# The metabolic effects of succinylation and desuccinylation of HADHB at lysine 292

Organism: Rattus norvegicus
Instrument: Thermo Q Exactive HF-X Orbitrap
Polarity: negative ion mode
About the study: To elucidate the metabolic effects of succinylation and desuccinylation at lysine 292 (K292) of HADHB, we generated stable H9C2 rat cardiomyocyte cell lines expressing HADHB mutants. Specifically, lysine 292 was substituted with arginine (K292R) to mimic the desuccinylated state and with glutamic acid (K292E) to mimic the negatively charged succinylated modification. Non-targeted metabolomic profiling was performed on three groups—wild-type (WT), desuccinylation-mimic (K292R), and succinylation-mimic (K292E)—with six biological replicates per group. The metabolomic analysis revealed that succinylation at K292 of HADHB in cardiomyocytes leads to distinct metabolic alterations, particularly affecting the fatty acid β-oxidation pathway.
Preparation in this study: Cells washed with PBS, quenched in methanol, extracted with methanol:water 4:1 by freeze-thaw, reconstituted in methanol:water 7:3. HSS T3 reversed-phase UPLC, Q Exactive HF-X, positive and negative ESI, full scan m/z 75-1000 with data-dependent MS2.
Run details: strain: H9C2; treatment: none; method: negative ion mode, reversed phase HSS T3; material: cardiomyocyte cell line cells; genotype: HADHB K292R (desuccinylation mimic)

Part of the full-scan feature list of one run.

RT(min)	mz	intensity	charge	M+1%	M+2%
5.08	153.128	6.2e5	-	-	-
5.08	525.349	4.9e5	-	-	-
5.08	96.955	4.1e5	-	-	-
5.08	266.090	3.8e5	-	-	-
5.08	227.165	3.6e5	-	-	-
5.08	309.101	3.5e5	-	-	-
5.08	126.055	3.5e5	-	-	-
5.08	126.019	3.5e5	-	-	-
5.09	181.973	2.6e6	-	-	-
5.09	164.017	1.7e6	-	-	-
5.09	600.326	4.8e5	-	-	-
5.09	132.029	4.1e5	-	-	-
5.09	283.453	4.0e5	-	-	-
5.09	96.921	3.7e5	-	-	-
5.10	301.069	1.7e6	-	-	-
5.10	386.211	1.1e6	-	-	-
5.10	223.018	5.7e5	-	-	-
5.10	195.065	4.3e5	-	-	-
5.10	285.170	4.2e5	-	-	-
5.10	178.051	3.4e5	-	-	-
5.12	348.144	3.5e6	-	-	-
5.12	502.113	2.2e6	1	33	-
5.12	154.990	2.1e6	-	-	-
5.12	702.247	7.7e5	-	-	-
5.12	377.036	7.2e5	-	-	-
5.12	509.290	5.2e5	-	-	-
5.12	198.032	5.0e5	-	-	-
5.12	490.223	3.8e5	-	-	-
5.12	139.075	3.7e5	-	-	-
5.14	155.001	2.4e6	-	-	-
5.14	529.942	4.5e5	-	-	-
5.15	149.060	3.6e6	1	11	-
5.15	357.062	3.0e6	1	19	-
5.15	127.112	9.8e5	-	-	-
5.15	265.107	6.8e5	-	-	-
5.15	94.029	3.8e5	-	-	-
5.17	362.162	1.9e6	-	-	-
5.17	151.076	5.0e5	-	-	-
5.17	126.995	4.5e5	-	-	-
5.18	340.153	2.8e6	1	15	-
5.18	324.179	2.4e6	1	25	-
5.18	264.157	2.1e6	-	-	-
5.18	225.148	2.1e6	-	-	-
5.18	300.135	2.0e6	-	-	-
5.18	203.074	1.1e6	-	-	-
5.18	362.134	9.0e5	-	-	-
5.18	342.100	7.9e5	-	-	-
5.18	243.160	6.7e5	-	-	-
5.18	302.132	6.5e5	-	-	-
5.18	161.036	6.1e5	-	-	-
5.18	145.061	5.0e5	-	-	-
5.18	234.158	4.3e5	-	-	-
5.18	94.989	4.3e5	-	-	-
5.18	520.267	4.2e5	-	-	-
5.18	389.291	4.2e5	-	-	-
5.18	224.164	4.1e5	-	-	-
5.18	271.155	3.4e5	-	-	-
5.19	184.061	5.5e5	-	-	-
5.19	119.049	5.1e5	-	-	-
5.19	117.923	4.3e5	-	-	-
5.19	118.040	4.1e5	-	-	-
5.19	126.904	3.8e5	-	-	-
5.19	213.077	3.7e5	-	-	-
5.20	135.030	5.1e6	-	-	-
5.20	818.585	1.3e6	-	-	-
5.20	283.154	1.2e6	-	-	-
5.20	235.133	7.3e5	-	-	-
5.20	147.029	7.3e5	-	-	-
5.20	247.097	6.6e5	-	-	-
5.20	522.279	6.1e5	-	-	-
5.20	257.175	4.7e5	-	-	-
5.20	253.092	4.6e5	-	-	-
5.20	85.003	4.4e5	-	-	-
5.20	289.009	4.3e5	-	-	-
5.20	127.050	4.3e5	-	-	-
5.20	273.170	3.8e5	-	-	-
5.20	196.047	3.5e5	-	-	-
5.22	201.148	1.8e6	-	-	-
5.22	326.143	1.3e6	-	-	-
5.22	590.199	1.0e6	-	-	-
5.22	151.061	1.0e6	-	-	-
5.22	255.069	7.7e5	-	-	-
5.22	249.016	3.7e5	-	-	-
5.22	84.990	3.4e5	-	-	-
5.23	271.118	1.5e6	1	20	-
5.23	343.213	8.1e5	-	-	-
5.23	207.139	4.4e5	-	-	-
5.23	171.946	4.0e5	-	-	-
5.24	401.086	1.5e6	-	-	-
5.24	450.172	1.3e6	-	-	-
5.24	83.024	7.5e5	-	-	-
5.24	221.118	6.5e5	-	-	-
5.24	257.819	3.4e5	-	-	-
5.25	227.129	5.1e6	1	12	-
5.25	294.481	1.3e6	-	-	-
5.25	183.138	1.2e6	-	-	-
5.25	219.066	9.9e5	-	-	-
5.27	558.229	3.3e6	1	25	-
5.27	329.232	1.8e6	-	-	-
5.27	224.028	1.6e6	-	-	-
5.27	210.930	1.2e6	-	-	-
5.27	716.267	1.1e6	2	54	-
5.27	255.055	9.4e5	-	-	-
5.27	207.102	5.6e5	-	-	-
5.27	369.203	3.9e5	-	-	-
5.27	144.110	3.5e5	-	-	-
5.27	139.075	3.4e5	-	-	-
5.28	165.054	1.7e6	-	-	-
5.28	292.159	1.2e6	-	-	-
5.28	241.108	1.1e6	-	-	-
5.28	196.894	1.0e6	-	-	-
5.28	225.025	9.9e5	-	-	-
5.28	244.101	8.8e5	-	-	-
5.28	410.162	5.7e5	-	-	-
5.28	184.105	5.1e5	-	-	-
5.28	344.978	4.8e5	-	-	-
5.28	235.978	4.4e5	-	-	-
5.28	160.892	3.8e5	-	-	-
5.28	208.982	3.7e5	-	-	-
5.28	96.962	3.6e5	-	-	-
5.28	215.198	3.5e5	-	-	-
5.29	267.160	2.3e6	-	-	-
5.29	338.179	5.1e5	-	-	-
5.29	529.948	4.7e5	-	-	-
5.30	231.063	3.2e6	-	-	-
5.30	171.979	2.2e6	-	-	-
5.30	290.196	1.4e6	-	-	-
5.30	173.977	6.9e5	-	-	-
5.30	207.019	6.4e5	-	-	-
5.30	301.005	6.0e5	-	-	-
5.30	200.137	5.3e5	-	-	-
5.30	273.127	4.5e5	-	-	-
5.30	166.086	4.5e5	-	-	-
5.30	146.024	4.1e5	-	-	-
5.30	323.027	3.9e5	-	-	-
5.30	253.092	3.7e5	-	-	-
5.32	207.066	9.9e5	-	-	-
5.32	654.765	7.3e5	-	-	-
5.33	191.071	5.3e5	-	-	-
5.33	118.040	3.4e5	-	-	-
5.34	526.223	4.4e6	1	30	-
5.34	187.133	3.6e6	-	-	-
5.34	251.094	1.8e6	-	-	-
5.34	159.044	1.3e6	-	-	-
5.34	245.079	8.9e5	-	-	-
5.34	265.107	8.8e5	-	-	-
5.34	257.239	5.2e5	-	-	-
5.34	149.024	4.2e5	-	-	-
5.34	193.087	3.8e5	-	-	-
5.34	242.160	3.6e5	-	-	-
5.35	146.965	7.2e5	-	-	-
5.35	245.140	6.7e5	-	-	-
5.35	212.910	5.7e5	-	-	-
5.35	119.086	5.0e5	-	-	-
5.37	290.140	4.2e6	1	20	-
5.37	522.195	1.6e6	1	28	-
5.37	522.280	7.8e5	-	-	-
5.37	168.030	6.8e5	-	-	-
5.37	138.134	4.1e5	-	-	-
5.37	195.138	3.8e5	-	-	-
5.37	242.191	3.7e5	-	-	-
5.37	237.091	3.5e5	-	-	-
5.38	244.137	2.2e6	-	-	-
5.38	304.155	1.9e6	-	-	-
5.38	215.107	1.0e6	-	-	-
5.38	217.144	9.6e5	-	-	-
5.38	218.961	8.9e5	-	-	-
5.38	207.138	8.7e5	-	-	-
5.38	373.125	7.9e5	-	-	-
5.38	212.927	7.3e5	-	-	-
5.38	189.113	7.0e5	-	-	-
5.38	282.251	6.2e5	-	-	-
5.38	160.956	5.7e5	-	-	-
5.38	235.098	5.4e5	-	-	-
5.38	235.978	5.4e5	-	-	-
5.38	220.959	5.3e5	-	-	-
5.38	280.983	4.7e5	-	-	-
5.38	187.112	4.6e5	-	-	-
5.38	285.170	4.0e5	-	-	-
5.38	162.953	3.4e5	-	-	-
5.39	236.970	2.1e6	-	-	-
5.39	141.070	1.3e6	-	-	-
5.39	329.069	9.5e5	-	-	-
5.39	179.070	9.2e5	-	-	-
5.39	233.117	7.1e5	-	-	-
5.39	378.992	6.4e5	-	-	-
5.39	488.244	5.4e5	-	-	-
5.39	223.097	4.0e5	-	-	-
5.40	556.216	4.0e6	1	26	-
5.40	298.994	3.1e6	-	-	-
5.40	338.048	2.8e6	-	-	-
5.40	272.089	1.5e6	-	-	-
5.40	257.139	8.1e5	-	-	-
5.40	764.542	5.7e5	-	-	-
5.40	109.040	5.6e5	-	-	-
5.40	83.035	4.7e5	-	-	-
5.40	426.158	4.4e5	-	-	-
5.40	394.132	4.1e5	-	-	-
5.40	181.086	3.9e5	-	-	-
5.42	309.101	4.2e5	-	-	-
